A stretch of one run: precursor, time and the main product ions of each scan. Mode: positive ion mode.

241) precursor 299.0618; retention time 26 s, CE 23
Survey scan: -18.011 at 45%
| 93.8907 | 100 |,
| 104.1129 | 91 |,
| 97.0676 | 91 |

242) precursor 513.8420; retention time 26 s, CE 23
| 125.0271 | 100 |,
| 140.8340 | 94 |,
| 185.0176 | 90 |,
| 482.4920 | 90 |,
| 62.9321 | 83 |,
| 220.0420 | 80 |,
| 218.2504 | 80 |,
| 195.1913 | 78 |

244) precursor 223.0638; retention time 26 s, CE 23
| 223.0637 | 100 |,
| 52.0857 | 18 |,
| 180.6713 | 17 |,
| 168.3871 | 17 |,
| 193.5358 | 16 |,
| 61.4162 | 14 |,
| 96.5512 | 12 |,
| 51.8867 | 12 |,
| 84.6498 | 12 |

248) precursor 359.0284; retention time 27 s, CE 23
| 297.3122 | 100 |,
| 173.6446 | 68 |,
| 203.8625 | 68 |,
| 100.2119 | 66 |,
| 108.0642 | 65 |,
| 58.4111 | 61 |,
| 91.7407 | 59 |,
| 70.1565 | 58 |,
| 53.7158 | 58 |,
| 114.1666 | 56 |

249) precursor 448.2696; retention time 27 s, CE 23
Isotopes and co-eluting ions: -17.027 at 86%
| 60.8606 | 100 |,
| 71.3319 | 83 |,
| 78.6545 | 79 |,
| 248.2132 | 73 |,
| 176.8283 | 72 |,
| 71.3542 | 71 |,
| 220.4321 | 68 |,
| 143.5946 | 68 |,
| 90.5783 | 67 |

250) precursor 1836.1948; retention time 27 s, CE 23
| 1553.0342 | 100 |,
| 360.1647 | 91 |,
| 516.2880 | 90 |,
| 806.6542 | 87 |,
| 680.2545 | 84 |,
| 246.6926 | 82 |,
| 229.2508 | 80 |,
| 221.7190 | 77 |,
| 256.2854 | 75 |

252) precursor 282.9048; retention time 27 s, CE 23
| 202.0657 | 100 |,
| 70.0730 | 57 |,
| 67.8233 | 56 |

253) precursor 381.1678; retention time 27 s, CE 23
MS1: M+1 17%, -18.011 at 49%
| 381.1674 | 100 |,
| 98.2285 | 7 |,
| 209.4055 | 7 |,
| 192.4646 | 7 |,
| 62.9309 | 6 |,
| 78.7979 | 6 |,
| 249.3642 | 6 |,
| 81.8134 | 6 |,
| 56.1469 | 6 |,
| 112.1613 | 6 |,
| 57.9332 | 6 |

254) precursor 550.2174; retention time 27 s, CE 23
| 352.4124 | 100 |,
| 266.0718 | 98 |,
| 98.9130 | 86 |,
| 305.9802 | 86 |,
| 127.1578 | 85 |,
| 316.2492 | 83 |,
| 322.0467 | 79 |,
| 333.6663 | 78 |

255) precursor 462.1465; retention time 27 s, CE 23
| 111.9714 | 100 |,
| 153.8982 | 96 |,
| 329.2148 | 93 |,
| 248.7258 | 86 |,
| 235.0498 | 84 |,
| 62.0730 | 82 |

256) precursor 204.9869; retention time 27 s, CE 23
| 204.9869 | 100 |,
| 202.0891 | 21 |,
| 88.9781 | 15 |,
| 198.1161 | 11 |,
| 49.0061 | 10 |,
| 62.0730 | 10 |,
| 181.8126 | 10 |,
| 169.8019 | 10 |,
| 112.9815 | 9 |,
| 138.1067 | 9 |,
| 168.9059 | 9 |,
| 52.0062 | 8 |

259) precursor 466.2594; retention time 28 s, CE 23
| 110.0144 | 100 |,
| 390.4710 | 92 |,
| 89.0081 | 90 |,
| 400.3274 | 88 |,
| 282.2659 | 88 |,
| 62.9935 | 87 |,
| 375.3737 | 87 |,
| 122.8615 | 78 |

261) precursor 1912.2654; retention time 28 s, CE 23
| 1355.9187 | 100 |,
| 154.8811 | 98 |,
| 1697.9841 | 93 |,
| 444.0342 | 93 |,
| 647.3495 | 89 |,
| 446.8039 | 87 |,
| 429.8000 | 86 |,
| 156.0488 | 81 |,
| 344.5912 | 81 |,
| 242.8115 | 80 |,
| 167.4133 | 79 |

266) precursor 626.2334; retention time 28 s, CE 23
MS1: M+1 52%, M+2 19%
| 202.0657 | 100 |,
| 164.1326 | 72 |,
| 411.2935 | 65 |,
| 448.5470 | 57 |,
| 434.5238 | 56 |,
| 499.5450 | 56 |,
| 142.0934 | 50 |,
| 75.0745 | 50 |

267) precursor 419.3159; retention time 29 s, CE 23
| 178.0111 | 100 |,
| 199.1111 | 96 |,
| 176.9559 | 94 |,
| 212.1171 | 93 |,
| 108.1375 | 91 |,
| 263.3322 | 89 |,
| 109.1016 | 87 |,
| 411.8505 | 87 |,
| 59.0043 | 83 |,
| 101.9204 | 83 |

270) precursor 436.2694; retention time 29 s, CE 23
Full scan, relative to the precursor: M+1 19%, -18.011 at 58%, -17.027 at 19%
| 227.2659 | 100 |,
| 122.9845 | 99 |,
| 217.1916 | 99 |,
| 93.9028 | 91 |,
| 370.4072 | 87 |,
| 149.1944 | 86 |,
| 50.0255 | 85 |

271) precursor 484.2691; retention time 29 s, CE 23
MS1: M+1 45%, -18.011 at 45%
| 110.0120 | 100 |,
| 406.7916 | 88 |,
| 386.7106 | 79 |,
| 370.1328 | 74 |

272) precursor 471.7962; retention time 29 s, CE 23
| 306.7963 | 100 |,
| 146.8463 | 94 |,
| 272.2632 | 94 |,
| 347.4073 | 91 |,
| 381.2981 | 91 |,
| 74.9641 | 91 |,
| 120.1163 | 87 |,
| 214.9151 | 87 |

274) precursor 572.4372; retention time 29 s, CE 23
| 554.0154 | 100 |,
| 384.8231 | 92 |,
| 201.0703 | 83 |,
| 84.9074 | 74 |

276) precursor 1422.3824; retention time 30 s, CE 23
| 202.0890 | 100 |,
| 355.9497 | 59 |,
| 1192.4816 | 56 |,
| 1137.1434 | 53 |,
| 526.8157 | 52 |,
| 782.2397 | 48 |,
| 532.0044 | 47 |,
| 192.2228 | 45 |,
| 552.0707 | 44 |

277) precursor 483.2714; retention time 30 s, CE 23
| 483.2725 | 100 |,
| 374.8444 | 16 |,
| 266.8295 | 16 |,
| 125.1428 | 16 |,
| 291.9963 | 14 |,
| 158.0525 | 14 |,
| 138.1252 | 13 |,
| 366.9974 | 12 |

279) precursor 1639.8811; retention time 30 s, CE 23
| 202.0890 | 100 |,
| 1633.4871 | 63 |,
| 1442.5557 | 59 |,
| 155.2297 | 58 |,
| 708.9850 | 57 |,
| 501.5213 | 56 |,
| 276.7407 | 54 |,
| 336.5833 | 54 |,
| 826.7856 | 53 |,
| 165.3804 | 50 |

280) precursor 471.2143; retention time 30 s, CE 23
| 471.2163 | 100 |,
| 64.8901 | 20 |,
| 451.1188 | 19 |,
| 408.9112 | 18 |,
| 423.8959 | 17 |

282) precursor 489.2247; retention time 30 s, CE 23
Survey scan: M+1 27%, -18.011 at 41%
| 489.2252 | 100 |,
| 418.9990 | 11 |,
| 70.8785 | 9 |,
| 266.7953 | 9 |

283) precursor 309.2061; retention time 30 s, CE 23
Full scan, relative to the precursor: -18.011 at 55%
| 202.0658 | 100 |,
| 148.9693 | 56 |,
| 235.9846 | 54 |,
| 75.9181 | 54 |,
| 177.1208 | 51 |,
| 86.9762 | 49 |,
| 289.7079 | 48 |,
| 218.2673 | 48 |,
| 123.9189 | 46 |,
| 110.1159 | 46 |,
| 61.9440 | 46 |

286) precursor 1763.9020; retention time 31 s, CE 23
| 202.0890 | 100 |,
| 999.5792 | 73 |,
| 414.2916 | 57 |,
| 605.1992 | 57 |,
| 424.1490 | 55 |,
| 514.1451 | 54 |,
| 550.7459 | 54 |,
| 468.4068 | 53 |,
| 1189.6833 | 53 |,
| 1073.7603 | 53 |,
| 1468.3624 | 52 |,
| 173.9684 | 47 |

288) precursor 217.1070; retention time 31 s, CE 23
| 217.1071 | 100 |,
| 155.0704 | 42 |,
| 76.0772 | 17 |

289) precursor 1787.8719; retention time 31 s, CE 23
| 609.9328 | 100 |,
| 1223.3458 | 94 |,
| 160.2321 | 92 |,
| 1737.3989 | 90 |,
| 165.9167 | 88 |,
| 397.8082 | 84 |,
| 269.9924 | 77 |

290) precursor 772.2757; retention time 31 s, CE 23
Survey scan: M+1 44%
| 107.9669 | 100 |,
| 735.9211 | 68 |,
| 145.8220 | 62 |,
| 656.2203 | 62 |,
| 427.3581 | 62 |

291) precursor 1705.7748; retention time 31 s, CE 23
| 219.7015 | 100 |,
| 265.3835 | 95 |,
| 377.9194 | 94 |,
| 171.3841 | 93 |,
| 276.6962 | 92 |,
| 226.6516 | 91 |

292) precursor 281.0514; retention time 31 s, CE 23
| 281.0509 | 100 |,
| 186.4090 | 39 |,
| 166.6376 | 38 |,
| 273.8510 | 38 |,
| 183.7029 | 36 |,
| 114.4330 | 34 |,
| 90.2993 | 32 |,
| 91.9580 | 32 |,
| 55.4626 | 31 |,
| 89.3883 | 31 |

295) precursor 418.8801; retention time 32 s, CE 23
| 207.7905 | 100 |,
| 138.0325 | 92 |,
| 265.7258 | 91 |,
| 287.0464 | 89 |,
| 122.9360 | 87 |,
| 242.0077 | 86 |,
| 114.8863 | 85 |,
| 239.9166 | 84 |,
| 67.0820 | 84 |,
| 89.0162 | 80 |,
| 239.8917 | 80 |

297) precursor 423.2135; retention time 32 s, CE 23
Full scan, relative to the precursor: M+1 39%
| 69.9856 | 100 |,
| 128.9389 | 94 |,
| 69.0927 | 87 |,
| 118.0331 | 86 |,
| 55.9390 | 80 |

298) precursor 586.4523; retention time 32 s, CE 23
| 109.3965 | 100 |,
| 135.9897 | 98 |,
| 102.2697 | 94 |,
| 109.4941 | 93 |,
| 77.8145 | 87 |

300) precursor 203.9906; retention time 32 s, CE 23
| 203.9904 | 100 |,
| 135.9322 | 15 |,
| 51.9906 | 13 |

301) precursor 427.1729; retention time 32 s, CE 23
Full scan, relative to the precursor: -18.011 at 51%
| 427.1730 | 100 |,
| 202.0891 | 32 |,
| 92.0206 | 17 |,
| 73.0352 | 16 |,
| 132.0572 | 16 |,
| 375.2999 | 15 |,
| 340.2239 | 15 |,
| 59.9603 | 13 |

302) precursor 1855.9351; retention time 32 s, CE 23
| 179.2005 | 100 |,
| 184.5770 | 98 |,
| 368.6251 | 94 |,
| 369.3739 | 92 |,
| 182.5582 | 92 |,
| 154.9669 | 92 |,
| 204.1389 | 90 |,
| 233.0763 | 88 |

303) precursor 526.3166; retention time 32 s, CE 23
| 202.0658 | 100 |,
| 348.7120 | 63 |,
| 449.7706 | 56 |,
| 89.8749 | 55 |,
| 169.8399 | 53 |,
| 369.2636 | 53 |,
| 141.9936 | 52 |,
| 461.1000 | 51 |,
| 91.0902 | 50 |,
| 56.9900 | 49 |,
| 384.9771 | 47 |

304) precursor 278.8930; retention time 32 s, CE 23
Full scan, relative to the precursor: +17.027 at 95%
| 202.0660 | 100 |,
| 146.9658 | 46 |

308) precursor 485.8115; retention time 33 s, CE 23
| 463.0033 | 100 |,
| 173.1612 | 100 |,
| 302.1057 | 99 |,
| 62.9606 | 95 |

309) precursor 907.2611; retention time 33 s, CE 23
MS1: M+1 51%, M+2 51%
| 285.7007 | 100 |,
| 139.5226 | 89 |,
| 160.0310 | 84 |,
| 328.4618 | 82 |,
| 285.4437 | 74 |,
| 154.0620 | 73 |

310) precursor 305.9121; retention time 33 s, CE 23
| 202.0890 | 100 |,
| 67.3019 | 65 |,
| 71.2527 | 61 |,
| 258.1660 | 57 |,
| 60.2927 | 53 |,
| 63.1725 | 50 |,
| 156.3970 | 50 |,
| 137.6730 | 49 |

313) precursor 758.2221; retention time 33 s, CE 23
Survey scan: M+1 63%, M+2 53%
| 299.0619 | 100 |,
| 503.1066 | 65 |,
| 429.0891 | 63 |,
| 355.0692 | 55 |,
| 415.0370 | 45 |,
| 359.0290 | 39 |,
| 281.0510 | 34 |,
| 239.0949 | 28 |,
| 341.0190 | 16 |,
| 221.0847 | 14 |,
| 167.0552 | 10 |,
| 295.1039 | 9 |,
| 225.0443 | 9 |,
| 758.2211 | 8 |,
| 149.0444 | 7 |,
| 518.8908 | 5 |,
| 469.4020 | 5 |,
| 473.2909 | 5 |

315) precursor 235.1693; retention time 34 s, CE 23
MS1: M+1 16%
| 235.1691 | 100 |,
| 100.9743 | 1 |

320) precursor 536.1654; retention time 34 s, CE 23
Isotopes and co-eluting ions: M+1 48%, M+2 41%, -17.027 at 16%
| 299.0612 | 100 |,
| 415.0361 | 59 |,
| 281.0502 | 29 |,
| 66.0837 | 27 |,
| 141.9775 | 27 |,
| 261.0593 | 26 |,
| 224.1454 | 25 |

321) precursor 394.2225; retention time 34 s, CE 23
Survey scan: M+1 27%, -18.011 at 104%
| 55.8978 | 100 |,
| 213.8205 | 97 |,
| 381.9708 | 97 |,
| 282.2581 | 92 |,
| 52.0639 | 86 |

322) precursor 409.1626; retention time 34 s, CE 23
| 409.1627 | 100 |,
| 371.2219 | 22 |,
| 201.7951 | 21 |,
| 305.1194 | 20 |

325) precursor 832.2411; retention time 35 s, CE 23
| 355.0698 | 100 |,
| 299.0605 | 20 |,
| 415.0378 | 16 |,
| 221.0849 | 15 |,
| 202.0891 | 15 |,
| 239.0955 | 12 |,
| 429.0905 | 10 |,
| 281.0518 | 10 |

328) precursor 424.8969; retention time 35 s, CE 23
| 202.0656 | 100 |,
| 288.8678 | 55 |,
| 108.9229 | 48 |,
| 88.0479 | 46 |

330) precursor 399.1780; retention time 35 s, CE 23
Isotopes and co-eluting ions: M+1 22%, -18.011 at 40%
| 399.1778 | 100 |,
| 226.9747 | 3 |,
| 346.9413 | 3 |,
| 187.0760 | 2 |,
| 199.7726 | 2 |

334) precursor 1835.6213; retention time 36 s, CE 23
| 202.0657 | 100 |,
| 152.7707 | 58 |,
| 379.1644 | 57 |,
| 336.2463 | 56 |,
| 165.1559 | 54 |,
| 340.5927 | 53 |,
| 159.8137 | 51 |,
| 193.8848 | 50 |,
| 157.2693 | 50 |

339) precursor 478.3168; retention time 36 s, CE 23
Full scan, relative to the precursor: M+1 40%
| 202.0658 | 100 |,
| 386.7099 | 44 |,
| 223.9175 | 43 |,
| 52.0666 | 43 |,
| 75.9999 | 43 |,
| 110.8716 | 41 |,
| 429.2971 | 40 |,
| 51.0129 | 39 |

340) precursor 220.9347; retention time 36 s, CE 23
| 90.9766 | 100 |,
| 63.5613 | 23 |,
| 111.0177 | 22 |,
| 85.6547 | 21 |,
| 86.2336 | 21 |,
| 108.2457 | 19 |,
| 70.5693 | 19 |,
| 83.6910 | 19 |,
| 68.5375 | 19 |,
| 79.7622 | 18 |

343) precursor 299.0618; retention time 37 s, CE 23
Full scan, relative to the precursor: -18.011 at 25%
| 299.0622 | 100 |,
| 52.0743 | 80 |,
| 225.1285 | 79 |,
| 151.1681 | 67 |,
| 72.8822 | 64 |,
| 202.8245 | 64 |,
| 196.0061 | 61 |,
| 93.1144 | 58 |

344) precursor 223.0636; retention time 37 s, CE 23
| 223.0639 | 100 |,
| 184.8932 | 20 |,
| 177.0477 | 18 |

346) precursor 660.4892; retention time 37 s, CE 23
| 88.9784 | 100 |,
| 494.9642 | 98 |,
| 469.7187 | 97 |,
| 648.1592 | 92 |,
| 624.5519 | 91 |,
| 165.9460 | 86 |,
| 80.1092 | 86 |,
| 195.9333 | 84 |,
| 85.9700 | 81 |

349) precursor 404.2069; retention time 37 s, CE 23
| 306.8370 | 100 |,
| 71.8875 | 100 |,
| 313.9684 | 98 |,
| 369.2637 | 96 |,
| 185.1669 | 91 |,
| 117.0430 | 88 |

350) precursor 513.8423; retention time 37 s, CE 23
| 343.7705 | 100 |,
| 140.5341 | 87 |,
| 166.6622 | 84 |,
| 74.1206 | 82 |,
| 197.9875 | 80 |,
| 79.2471 | 78 |

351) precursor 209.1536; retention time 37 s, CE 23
| 135.0804 | 100 |,
| 209.1531 | 29 |,
| 104.9651 | 7 |

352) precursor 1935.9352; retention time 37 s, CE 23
| 465.1172 | 100 |,
| 1721.0355 | 100 |,
| 649.3256 | 95 |,
| 831.4102 | 89 |,
| 460.2909 | 84 |,
| 599.2969 | 83 |,
| 150.9758 | 82 |,
| 196.2397 | 80 |,
| 790.4033 | 79 |

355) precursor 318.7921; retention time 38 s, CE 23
| 105.3131 | 100 |,
| 53.3333 | 90 |,
| 65.5127 | 90 |,
| 284.4611 | 89 |,
| 127.2528 | 89 |,
| 94.9624 | 88 |,
| 171.3658 | 88 |,
| 88.9781 | 87 |,
| 175.3680 | 79 |

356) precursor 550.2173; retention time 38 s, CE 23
| 104.9803 | 100 |,
| 175.8328 | 98 |,
| 240.0142 | 97 |,
| 226.9136 | 97 |,
| 208.0638 | 95 |,
| 121.0250 | 92 |,
| 463.4514 | 87 |,
| 64.8897 | 85 |,
| 208.0764 | 83 |

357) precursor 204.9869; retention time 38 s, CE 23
| 204.9873 | 100 |,
| 202.0656 | 21 |,
| 88.9782 | 14 |

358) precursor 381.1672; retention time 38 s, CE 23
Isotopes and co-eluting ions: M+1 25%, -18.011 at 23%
| 381.1671 | 100 |,
| 58.0459 | 7 |,
| 371.1334 | 7 |,
| 165.9567 | 7 |,
| 65.0429 | 6 |,
| 72.9614 | 6 |,
| 215.9628 | 6 |

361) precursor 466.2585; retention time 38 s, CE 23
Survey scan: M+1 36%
| 233.7874 | 100 |,
| 70.0007 | 91 |,
| 68.9244 | 85 |,
| 120.0050 | 82 |,
| 186.1167 | 81 |,
| 135.8889 | 78 |

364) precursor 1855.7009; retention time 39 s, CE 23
| 202.0890 | 100 |,
| 159.5117 | 65 |,
| 189.8516 | 64 |,
| 1681.0643 | 61 |,
| 512.9990 | 59 |,
| 1337.0875 | 59 |,
| 167.4697 | 56 |,
| 457.6595 | 54 |,
| 225.3892 | 53 |

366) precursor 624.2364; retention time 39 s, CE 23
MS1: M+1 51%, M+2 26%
| 202.0891 | 100 |,
| 295.1025 | 57 |,
| 98.9367 | 57 |,
| 239.0945 | 54 |,
| 297.8653 | 54 |,
| 123.0564 | 51 |,
| 166.9890 | 49 |,
| 105.9971 | 48 |

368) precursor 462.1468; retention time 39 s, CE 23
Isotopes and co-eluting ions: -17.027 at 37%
| 202.0891 | 100 |,
| 116.0201 | 62 |,
| 439.7400 | 53 |,
| 301.3679 | 51 |,
| 415.0904 | 50 |,
| 263.2064 | 48 |,
| 112.0201 | 48 |,
| 118.9693 | 44 |

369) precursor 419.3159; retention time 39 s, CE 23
| 128.0420 | 100 |,
| 234.2643 | 99 |,
| 52.0748 | 94 |,
| 263.7696 | 93 |,
| 134.8256 | 89 |,
| 390.2725 | 86 |,
| 400.4187 | 85 |,
| 137.9274 | 82 |,
| 59.0749 | 80 |

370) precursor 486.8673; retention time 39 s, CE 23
| 202.0657 | 100 |,
| 373.0280 | 70 |,
| 483.2945 | 55 |,
| 357.2645 | 49 |

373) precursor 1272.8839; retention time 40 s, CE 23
| 1030.9923 | 100 |,
| 995.8551 | 97 |,
| 1184.9396 | 95 |,
| 591.9442 | 93 |,
| 403.8704 | 88 |,
| 770.3453 | 88 |,
| 336.6988 | 86 |,
| 488.1646 | 81 |,
| 395.7302 | 81 |,
| 221.8891 | 76 |

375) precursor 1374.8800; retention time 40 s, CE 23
| 202.0890 | 100 |,
| 710.2726 | 66 |,
| 1124.7982 | 64 |,
| 327.9815 | 64 |,
| 548.9673 | 60 |,
| 537.1154 | 56 |,
| 154.0501 | 54 |,
| 187.8773 | 53 |,
| 443.1823 | 51 |,
| 253.8325 | 50 |,
| 207.0856 | 50 |,
| 215.0381 | 46 |

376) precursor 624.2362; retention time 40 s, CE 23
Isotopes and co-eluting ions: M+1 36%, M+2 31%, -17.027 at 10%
| 202.0658 | 100 |,
| 176.8934 | 73 |,
| 362.7925 | 59 |,
| 461.8966 | 59 |

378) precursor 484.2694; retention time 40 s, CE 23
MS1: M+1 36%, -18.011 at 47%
| 484.2742 | 100 |,
| 273.7309 | 70 |,
| 61.8207 | 54 |,
| 91.3570 | 52 |,
| 61.5004 | 50 |

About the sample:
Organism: Homo sapiens
Acquired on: Thermo Orbitrap Exploris 240
Material: cultured fibroblast cells
Treatment: mock infection
Strain: HFF-hTERT fibroblasts
Time: 48 hours post infection
Sample: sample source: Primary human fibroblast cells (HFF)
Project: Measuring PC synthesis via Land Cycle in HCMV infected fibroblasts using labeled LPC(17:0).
